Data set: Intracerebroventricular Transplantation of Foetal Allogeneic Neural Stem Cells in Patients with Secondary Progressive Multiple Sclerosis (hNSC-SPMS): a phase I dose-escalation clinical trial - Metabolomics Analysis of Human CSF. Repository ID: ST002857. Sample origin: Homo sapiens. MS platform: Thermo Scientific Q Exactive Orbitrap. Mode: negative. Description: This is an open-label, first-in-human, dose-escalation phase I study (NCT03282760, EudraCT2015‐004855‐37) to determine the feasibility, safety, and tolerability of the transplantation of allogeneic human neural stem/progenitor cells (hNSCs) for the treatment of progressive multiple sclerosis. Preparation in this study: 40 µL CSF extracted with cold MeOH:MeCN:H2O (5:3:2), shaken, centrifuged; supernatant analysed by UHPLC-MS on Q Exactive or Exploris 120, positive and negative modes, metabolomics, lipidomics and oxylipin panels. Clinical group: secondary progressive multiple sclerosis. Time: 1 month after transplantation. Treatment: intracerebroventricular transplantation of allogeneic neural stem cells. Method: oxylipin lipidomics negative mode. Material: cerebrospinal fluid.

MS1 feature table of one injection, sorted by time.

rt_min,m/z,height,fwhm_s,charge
1.46,240.064,2.3e4,4,-
1.47,293.883,5.2e4,7,-
1.47,302.922,3.9e4,6,-
1.47,331.856,3.7e4,8,-
1.47,225.124,3.1e4,55,-
1.47,337.891,5.0e4,8,-
1.47,315.949,3.4e4,7,-
1.48,355.969,6.7e4,7,-
1.49,329.859,8.8e4,8,-
1.49,301.000,6.8e4,7,-
1.49,255.953,4.3e4,8,-
1.49,146.024,4.1e4,12,-
1.49,347.920,3.5e4,7,-
1.49,459.913,2.7e4,3,-
1.49,423.933,2.4e4,7,-
1.49,301.959,2.3e4,4,-
1.49,312.951,2.2e5,6,-
1.49,329.954,1.6e5,7,-
1.49,291.885,8.5e4,9,-
1.49,284.956,4.2e4,7,-
1.49,283.948,3.7e4,7,-
1.49,303.911,3.0e4,6,-
1.49,357.966,2.5e4,3,-
1.49,447.918,2.2e4,3,-
1.50,411.959,2.2e5,6,1
1.50,213.025,2.1e5,7,-
1.50,311.943,1.9e5,7,-
1.50,327.862,9.7e4,8,-
1.50,167.019,9.0e4,8,-
1.50,357.949,8.3e4,7,-
1.50,153.102,7.7e4,71,-
1.50,301.914,7.5e4,7,-
1.50,479.971,4.3e4,6,-
1.50,339.888,3.1e4,6,-
1.50,345.940,3.0e4,6,-
1.50,186.899,2.7e4,59,-
1.50,469.942,2.3e4,3,-
1.51,302.996,4.9e4,6,-
1.51,403.972,4.8e4,7,-
1.51,407.931,2.4e4,5,-
1.51,223.109,2.4e4,35,-
1.51,275.152,2.3e4,15,-
1.52,151.087,5.6e4,71,-
1.52,328.995,3.3e4,6,-
1.52,188.949,8.6e4,140,-
1.52,211.109,2.7e4,49,-
1.53,213.124,2.4e4,16,-
1.53,209.129,3.0e4,67,-
1.53,118.965,2.3e4,7,-
1.55,146.081,3.8e4,60,-
1.55,194.924,2.3e4,10,-
1.55,180.114,2.2e4,5,-
1.56,256.131,2.6e4,35,-
1.56,262.945,2.2e4,11,-
1.57,253.218,2.7e4,3,-
1.57,164.835,2.6e4,41,-
1.57,139.016,2.2e4,4,-
1.57,191.082,3.8e4,62,-
1.57,207.114,3.3e4,75,-
1.57,132.066,2.9e4,37,-
1.58,238.120,2.9e4,36,-
1.58,129.045,2.3e4,10,-
1.58,252.136,2.3e4,22,-
1.58,406.865,2.3e4,4,-
1.58,273.136,2.2e4,10,-
1.59,146.922,7.0e4,18,-
1.59,155.082,1.4e5,72,-
1.59,192.114,4.4e4,65,-
1.59,139.087,2.9e4,63,-
1.60,143.082,3.6e4,58,-
1.61,154.995,2.4e4,4,-
1.63,138.055,1.2e5,68,-
1.63,164.895,4.2e4,74,-
1.63,156.066,3.7e4,63,-
1.63,162.893,9.8e4,151,-
1.63,189.002,6.5e4,12,-
1.63,168.114,4.9e4,63,-
1.63,596.011,2.8e4,105,-
1.63,190.949,2.6e4,22,-
1.63,156.998,2.4e4,9,-
1.63,144.942,2.3e4,12,-
1.64,167.082,1.0e5,70,-
1.64,196.072,2.5e4,11,-
1.64,250.120,2.2e4,12,-
1.65,297.901,2.8e4,36,-
1.65,111.055,5.3e4,68,-
1.66,152.904,3.9e4,55,-
1.66,163.941,3.0e4,17,-
1.66,176.046,2.5e4,17,-
1.67,239.903,8.8e4,58,-
1.67,171.077,4.6e4,63,-
1.67,222.088,4.2e4,62,-
1.67,140.082,2.8e4,62,-
1.67,217.952,2.2e4,8,-
1.67,126.055,1.5e5,74,-
1.67,194.093,1.2e5,65,-
1.67,197.808,7.4e4,29,-
1.67,179.082,6.8e4,67,-
1.67,183.912,5.2e4,41,-
1.67,199.805,3.8e4,19,-
